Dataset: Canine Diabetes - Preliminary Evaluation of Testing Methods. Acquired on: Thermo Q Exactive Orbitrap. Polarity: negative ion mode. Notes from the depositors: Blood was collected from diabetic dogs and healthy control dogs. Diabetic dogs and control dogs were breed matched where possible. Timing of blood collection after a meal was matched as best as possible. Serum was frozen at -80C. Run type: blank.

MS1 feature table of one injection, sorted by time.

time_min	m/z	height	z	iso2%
1.75	524.8633	2.7e4	-	-
1.76	290.9331	2.9e4	-	-
1.76	203.9830	3.7e4	-	-
1.76	92.0066	1.5e5	-	-
1.77	154.9742	3.7e4	-	-
1.77	89.0113	1.1e5	-	-
1.79	128.0354	6.8e4	-	-
1.79	97.0116	2.6e4	-	-
1.80	350.8909	2.3e4	-	-
1.80	219.9492	3.5e4	-	-
1.80	89.0754	1.4e5	-	-
1.80	88.8989	1.1e5	-	-
1.81	88.9009	8.8e4	-	-
1.81	115.0035	2.7e4	-	-
1.81	144.9917	2.4e4	-	-
1.83	78.9585	2.9e4	-	-
1.85	260.8974	3.1e4	-	-
1.85	89.0769	4.1e4	-	-
1.88	100.9879	1.2e5	-	-
1.88	524.8629	2.3e4	-	-
1.89	170.8334	2.6e4	-	-
1.90	94.9715	2.5e4	-	-
1.90	199.8051	2.4e4	-	-
1.90	191.0198	6.8e4	-	-
1.91	93.0076	6.7e4	-	-
1.91	100.9879	1.3e5	-	-
1.93	89.0774	5.1e4	-	-
1.93	112.0404	2.3e4	-	-
1.94	144.9447	3.7e4	-	-
1.94	92.0066	1.5e5	-	-
1.97	334.8771	2.5e4	-	-
1.98	88.9013	1.2e5	-	-
1.98	118.9922	2.5e4	-	-
1.98	230.8986	2.5e4	-	-
2.00	186.9173	2.3e4	-	-
2.01	100.9879	1.4e5	-	-
2.01	208.9374	5.1e4	-	-
2.02	88.9011	8.3e4	-	-
2.03	256.9551	7.1e4	-	-
2.03	164.9473	2.9e4	-	-
